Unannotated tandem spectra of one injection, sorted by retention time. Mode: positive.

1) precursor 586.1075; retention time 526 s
584.4490:46 583.9118:43 583.4117:45 582.9011:84 582.4062:71 581.4362:33 581.0938:84 580.7548:95 580.4276:83 579.1048:52 578.7671:100 504.3540:33 414.8219:38 347.2778:39 301.2157:45 250.1925:44 243.1695:42 214.1547:45

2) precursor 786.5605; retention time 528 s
786.5515:26 784.5778:28 784.0735:75 783.5732:100 783.0723:86 782.1014:5 231.1947:5 115.1109:5

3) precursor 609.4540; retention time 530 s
607.4728:46 606.9696:100 606.4659:76 601.4481:11 600.9273:13 600.4313:11 598.9547:14 598.4558:30 597.9534:41 301.2106:12 272.2026:11 270.2119:14 269.7239:11 233.1727:22 231.1947:18 174.1560:14 173.1517:13 115.1109:13

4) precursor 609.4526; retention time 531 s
609.4476:100 607.4703:61 606.9677:73 606.4654:89 600.9316:8 600.4304:9 598.9553:10 598.4557:23 597.9527:35 301.2166:5 298.7424:6 289.2327:5 269.7164:7 231.1941:12 214.1538:7 173.1512:19 117.0901:11 115.1116:11

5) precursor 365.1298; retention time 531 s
365.1340:100 303.8557:3 174.0501:3

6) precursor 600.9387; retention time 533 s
600.9328:41 598.9572:53 598.4545:90 597.9471:80 524.4504:18 429.2772:16 347.2703:17 289.2379:26 272.1963:24 270.2207:18 269.7185:37 243.1760:20 231.1956:21 214.1540:36 185.1300:17 173.1515:100 117.0902:21 115.1095:28

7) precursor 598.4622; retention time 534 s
598.4550:56 385.8032:10 347.2784:21 301.2211:12 298.7385:28 291.2130:10 289.2333:12 272.1956:22 269.7179:26 243.1736:11 233.1725:14 231.1942:26 185.1355:9 175.1319:17 174.1594:13 173.1524:100 117.0887:15 115.1122:35

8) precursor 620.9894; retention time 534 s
620.9850:100 619.4094:29 618.4765:21 618.4443:19 618.2984:16 618.1391:42 617.9312:15 617.7974:35 617.4710:29 612.4709:22 611.9673:21 487.3197:16 342.2547:14 327.7620:18 301.2211:17 298.7479:21 173.1512:14 118.1019:14

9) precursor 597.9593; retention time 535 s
597.9551:100 444.8504:9 347.2764:13 327.7608:12 299.2370:11 298.7402:13 272.1971:15 269.7182:21 243.1711:10 233.1747:19 231.1945:26 214.1526:9 185.1410:13 175.1321:13 174.1572:10 173.1528:51 117.0895:16 115.1101:20

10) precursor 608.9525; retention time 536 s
608.9434:100 606.9671:53 606.4662:70 600.9314:5 600.4280:8 598.9593:8 598.4554:14 597.9516:25 327.7545:5 301.2187:4 270.2194:4 269.7188:4 233.1712:4 232.1953:3 231.1937:5 173.1521:13 117.0901:6 115.1115:12

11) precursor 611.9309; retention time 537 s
611.9242:46 609.9471:35 609.4462:81 608.9465:100 601.9353:4 601.4393:5 600.9478:6 600.4332:10 387.2635:6 301.2139:5 233.1761:5 214.1538:5 173.1528:6 117.0888:5 115.1111:5

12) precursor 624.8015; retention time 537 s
623.1422:58 622.9580:66 621.4927:52 621.4343:50 619.7817:42 619.4460:100 619.1132:71 618.1281:48 617.7985:54 617.4711:53 540.7711:27 344.2353:29 284.8756:29 269.7182:40 233.1785:44 173.1519:36 117.0905:28 115.1081:38

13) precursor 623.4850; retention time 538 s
621.0986:47 620.9763:47 619.7806:100 619.4536:64 619.1160:50 618.7275:34 618.4746:66 618.1351:34 617.7959:67 617.4733:79 343.8961:34 330.2449:33 327.7650:46 301.2228:33 233.1734:58 175.1343:41 173.1524:53 115.1095:50

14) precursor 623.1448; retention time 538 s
623.1433:100 621.4235:27 620.9929:15 619.4625:33 619.1119:30 618.4730:21 618.1276:25 617.7996:35 617.4686:30 379.2909:14 359.9477:13 328.2682:19 289.2424:13 266.8483:12 233.1697:19 197.1067:12 173.1529:24 115.1124:16

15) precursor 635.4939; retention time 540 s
635.4915:100 633.9542:8 633.4136:12 627.9697:8 627.4799:17 626.9664:18 589.4071:8 560.4160:8 355.3909:9 308.2421:8 300.2351:8 270.2238:8 269.7110:18 262.2116:8 246.1681:9 117.0903:10 115.1113:17 98.0756:8

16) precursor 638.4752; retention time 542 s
638.4692:76 636.4879:45 635.9866:100 635.4875:89 630.4532:10 628.4622:6 627.9884:5 627.4781:16 626.9779:35 385.7967:5 330.2488:6 309.7096:6 269.7162:9 243.1700:5 233.1736:13 173.1530:28 148.9765:6 116.0774:6

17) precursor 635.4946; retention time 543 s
635.4874:100 630.4471:2 629.9496:2 629.4565:5 628.4894:3 627.9827:5 627.4756:9 626.9760:14 298.7350:3 291.2197:1 269.7164:3 233.1751:3 175.1288:2 174.1590:2 173.1506:8 118.0931:1 117.0895:4 115.1108:7

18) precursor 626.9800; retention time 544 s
626.9784:100 625.4642:46 625.1315:100 624.7911:49 624.1522:12 623.8081:17 623.4819:33 619.7891:18 619.1128:34 327.7619:15 299.2409:12 298.7380:17 269.7186:17 233.1729:16 231.1920:20 173.1514:46 117.0899:22 115.1115:14

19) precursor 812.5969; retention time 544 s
812.5992:56 810.8434:7 810.6209:89 810.1151:100 809.6073:58 802.1147:7 757.9906:7 640.9562:11 368.0346:6 298.7463:8 270.7010:7 255.1670:7 189.1444:6 176.1365:9 175.1318:11 173.1523:7 157.1245:6 115.1143:11

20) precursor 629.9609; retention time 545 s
628.4591:22 628.4385:24 627.9764:29 627.4751:100 627.1173:13 626.9750:54 626.7831:16 465.3344:13 356.7769:15 330.2396:16 298.7387:19 269.7135:19 243.1741:18 233.1726:25 231.1915:34 173.1508:42 157.1221:13 115.1107:13

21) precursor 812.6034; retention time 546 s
812.5944:69 810.6183:37 810.1164:100 809.8944:5 809.6166:90 801.6147:5 231.1931:4 173.1511:15 117.0896:5 115.1098:11

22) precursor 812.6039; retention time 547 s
812.5959:71 810.6191:59 810.1168:100 809.6166:87 269.7219:4 233.1737:5 173.1520:17 117.0910:11 115.1102:8

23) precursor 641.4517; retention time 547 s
641.4487:23 639.4753:25 639.0464:5 638.9694:37 638.4706:83 637.9675:100 630.4579:5 629.9564:4 629.4556:10 231.1940:6 173.1532:8

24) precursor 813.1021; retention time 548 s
813.0957:44 811.1241:19 810.6204:70 810.1162:100 809.6152:80 801.6358:8 801.0950:5 543.3885:4 291.2133:4 233.1752:6 231.1944:4 175.1344:4 174.1582:4 173.1535:22 157.1200:5 117.0893:12 115.1101:17

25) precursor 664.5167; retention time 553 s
664.5115:100 662.5113:9 660.4915:8 659.1265:8 658.8064:8 656.9957:12 656.5007:13 655.9979:20 651.8083:11 582.8364:8 375.2438:8 359.2502:10 337.0945:8 328.8160:10 208.9095:8 174.1578:9 173.1534:21 147.0993:8

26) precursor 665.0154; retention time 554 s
665.0107:100 663.4800:8 662.9982:5 658.4666:8 656.4905:22 655.9940:12 618.9661:4 439.9619:4 331.2290:5 299.2334:4 269.7216:7 247.1861:5 235.1731:5 233.1712:8 231.1892:6 173.1518:10 117.0881:12 115.1135:7

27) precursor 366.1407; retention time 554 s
366.1384:100 335.1775:10 243.1017:10 153.0518:10 133.0974:9

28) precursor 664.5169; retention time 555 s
664.5096:100 658.9926:3 658.4742:4 658.0013:2 657.5042:2 657.0013:7 656.4982:8 655.9953:11 347.2766:2 299.2401:3 269.7140:3 233.1685:4 231.1957:2 174.1545:3 173.1508:8 117.0905:8 115.1106:10 115.0793:2

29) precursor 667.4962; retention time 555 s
667.4879:84 665.5137:55 665.0110:81 664.5103:100 658.9806:5 657.5018:5 656.9946:12 656.5047:8 655.9962:21 429.2856:7 369.2548:5 298.7372:5 289.2321:6 175.1331:5 174.1552:6 173.1521:22 117.0890:9 115.1108:15

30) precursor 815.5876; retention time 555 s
813.5984:32 813.0948:63 812.5924:100 812.0926:71 811.6217:4 231.1925:5 173.1514:7 115.1112:5

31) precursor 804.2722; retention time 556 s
801.0989:33 406.3162:20 405.3217:25 347.2767:20 327.7621:15 299.2493:25 298.7379:55 289.2418:22 269.7193:38 233.1748:41 232.1919:31 231.1940:45 214.1521:24 175.1302:27 173.1529:100 159.1340:16 117.0890:25 115.1106:61

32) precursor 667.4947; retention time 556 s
667.4865:65 665.5117:65 665.0112:98 664.5095:100 658.4678:4 657.5047:4 656.9982:8 656.4971:12 656.0011:16 327.7563:5 298.7365:4 231.1902:5 173.1518:19 117.0889:9 115.1119:12

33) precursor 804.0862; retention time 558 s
804.0795:31 802.1015:41 801.6045:100 801.1051:86 369.2592:13 301.2162:12 298.7343:14 291.2117:13 289.2339:16 269.7174:17 243.1775:12 233.1729:21 231.1938:18 175.1320:16 174.1539:32 173.1527:63 117.0896:25 115.1107:36

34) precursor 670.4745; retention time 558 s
670.4684:33 668.4995:19 667.9857:67 667.4894:99 666.9890:100 658.9725:13 658.4758:25 427.3017:16 347.2752:12 301.7164:24 301.2199:14 289.2330:21 272.1964:42 243.1757:48 214.1534:67 185.1320:31 173.1528:36 115.1096:26

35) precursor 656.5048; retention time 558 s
656.5018:100 485.3426:12 359.7672:9 356.7889:10 328.2615:9 327.7589:16 301.7115:10 299.7462:10 296.7385:9 271.7098:10 261.2114:9 251.1825:12 233.1729:14 231.1947:23 177.1382:9 173.1534:71 117.0916:17 115.1097:22

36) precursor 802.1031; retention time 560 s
802.1034:97 657.9967:24 443.8535:26 429.2834:22 415.3293:30 405.3257:23 356.7797:24 347.2803:34 327.7636:33 298.7403:23 291.2123:27 269.7173:35 233.1748:25 231.1933:78 175.1286:32 173.1519:100 117.0928:24 115.1094:35

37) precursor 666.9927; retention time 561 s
666.9878:100 665.0128:71 664.5101:90 658.9846:5 658.4752:6 657.0018:6 656.5013:7 655.9944:17 289.2369:4 269.7206:4 233.1716:4 231.1975:5 173.1528:11 117.0910:6 115.1108:8

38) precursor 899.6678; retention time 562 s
899.6575:56 897.6833:52 897.1797:83 897.0361:6 896.6780:100 896.1729:7 815.5693:5 815.0579:10 814.5579:5 290.2358:9 233.1703:11 232.1955:6 231.1944:10 175.1265:7 173.1523:23 117.0895:17 116.1137:5 115.1122:20

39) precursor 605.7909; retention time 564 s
604.1271:100 603.8002:73 601.4293:38 600.7715:49 600.4396:59 600.1087:45 599.7736:62 599.1291:38 598.4429:41 598.1153:58 592.5242:27 366.2884:27 327.7647:25 270.7272:24 269.7206:58 253.1417:26 233.1704:31 231.1963:34

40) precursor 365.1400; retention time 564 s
243.0983:100 158.9616:54 151.0952:66

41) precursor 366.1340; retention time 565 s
366.1376:100 319.2831:11 178.9926:16 165.0807:16 151.1078:11 130.9933:13 107.9648:11

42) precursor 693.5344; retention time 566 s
693.5262:100 690.6257:7 686.0151:11 685.5191:14 685.0106:10 629.5566:6 454.4330:5 443.8362:8 366.1213:6 291.2177:9 231.1980:10 176.1235:5 175.1317:6 173.1514:9 123.9390:5 117.0896:11 115.1091:9 107.9689:6

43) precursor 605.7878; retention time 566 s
605.7852:78 604.1296:74 603.7934:100 601.7497:38 600.7751:23 600.4408:21 600.1021:39 599.7677:38 598.7948:22 598.4523:57 543.3837:18 388.2805:18 301.2126:26 298.7387:24 269.7168:19 231.1937:19 214.1514:22 173.1507:18

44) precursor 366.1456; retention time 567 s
243.1015:70 203.0744:100 105.0268:91

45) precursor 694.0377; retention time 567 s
694.0323:100 687.0045:4 685.5245:6 685.0182:13 543.4097:3 344.8036:2 327.7677:3 299.2469:3 289.2333:3 267.0692:3 231.1937:5 175.1316:3 174.1552:7 173.1534:10 139.0713:2 127.1130:3 117.0900:8 115.1098:5

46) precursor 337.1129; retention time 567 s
335.1251:83 285.2247:100 167.9152:92

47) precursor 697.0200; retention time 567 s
697.0112:44 695.0352:12 694.5350:59 694.0330:100 693.9561:5 693.5284:82 685.5214:13 685.0208:9 544.3801:5 453.3396:5 429.2760:7 250.1957:6 231.1917:6 174.1499:6 173.1518:22 117.0896:9 115.1105:13

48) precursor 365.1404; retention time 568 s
310.3087:33 244.8536:43 243.1006:100 226.9520:64 207.0919:34 203.0235:33 195.1246:41 164.9275:38 162.0549:40 158.9668:33 151.0929:33 139.0692:38 113.1087:38

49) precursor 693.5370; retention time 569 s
693.5320:100 688.0028:3 687.4915:2 686.0215:5 685.5168:7 685.0195:7 485.3433:2 357.2751:2 356.7775:2 347.2809:2 298.7339:2 233.1730:2 231.1959:4 175.1304:3 174.1575:3 173.1528:8 117.0887:8 115.1109:3

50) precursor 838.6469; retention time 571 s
837.1286:45 835.9343:32 755.5413:29 434.3297:32 359.2545:38 347.2784:33 308.2318:30 298.7386:27 291.2264:27 289.2382:27 233.1728:56 231.1916:49 231.1538:30 203.1595:29 174.1423:44 173.1536:100 117.0922:32 115.1113:82

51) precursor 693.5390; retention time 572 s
693.5317:100 687.4996:3 686.0238:4 685.5203:7 685.0165:5 674.6760:1 371.2321:2 369.2585:2 273.1966:1 269.7196:2 233.1743:5 231.1954:3 175.1313:3 174.1560:2 173.1525:9 117.0887:4 115.1113:7 115.0752:1

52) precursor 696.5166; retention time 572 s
696.5130:96 694.5336:38 694.0349:97 693.5327:100 686.0280:4 685.5168:10 685.0186:13 233.1735:5 173.1517:18 117.0895:6 115.1096:7

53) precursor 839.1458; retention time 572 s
839.1382:100 836.6545:8 836.3140:6 587.4740:6 555.4529:5 484.4062:5 477.3607:5 469.7246:6 347.2935:5 340.8656:5 309.2522:8 233.1760:5 175.1334:13 174.1553:5 173.1529:9 117.0902:13 116.0755:5 115.1111:6

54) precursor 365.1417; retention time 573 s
244.8471:54 244.0930:51 243.0965:100 129.9870:56 125.0970:68

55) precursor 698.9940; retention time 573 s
698.9858:44 697.0096:34 696.5105:82 696.0068:100 695.5394:5 695.0436:5 688.0031:5 429.2903:4 387.2740:8 173.1528:10 115.1102:7

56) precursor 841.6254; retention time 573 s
841.6129:92 839.6384:60 839.2778:6 839.1362:99 838.6386:100 619.4225:7 587.4692:6 371.2391:7 349.2620:6 291.2180:14 289.2385:6 233.1759:12 232.1930:8 231.1926:11 173.1544:26 117.0906:18 116.1152:8 115.1104:14

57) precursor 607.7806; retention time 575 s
606.1163:50 605.7788:100 605.4446:60 604.7906:12 604.4629:18 601.7582:19 601.4247:15 600.4392:19 600.1022:30 599.7734:19 598.7822:12 598.4619:12 359.2620:12 243.1767:14 214.1556:13 173.1506:19 115.1091:12 107.9646:11

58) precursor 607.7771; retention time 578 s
606.1119:39 605.7811:95 605.5096:20 605.4493:100 604.4647:13 602.4255:10 601.7608:19 600.7764:18 600.4390:12 600.1038:21 599.7697:27 598.7941:10 272.1957:14 233.1727:15 231.1935:10 214.1548:20 173.1508:19 115.1117:10

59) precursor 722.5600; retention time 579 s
720.1851:53 719.5983:53 719.1770:58 716.5126:53 714.5370:74 714.0305:100 532.8758:60 485.3463:51 426.3074:56 405.2846:53 385.8003:58 329.9454:56 269.7140:51 233.1706:65 175.1275:79 174.1526:74 173.1538:100 141.1155:63

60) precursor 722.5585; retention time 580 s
722.5504:100 720.5182:3 719.5408:3 719.4930:5 714.5372:4 714.5292:4 714.0296:4 677.4760:3 388.2761:3 269.7144:3 233.1738:4 231.1954:4 192.9447:3 174.1537:4 173.1538:7 157.1170:5 115.1105:10 99.0822:3

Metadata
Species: Homo sapiens
Acquired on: maXis
Study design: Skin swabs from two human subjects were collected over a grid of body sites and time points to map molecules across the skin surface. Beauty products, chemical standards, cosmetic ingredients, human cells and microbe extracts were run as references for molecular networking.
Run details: material: skin swab
Title: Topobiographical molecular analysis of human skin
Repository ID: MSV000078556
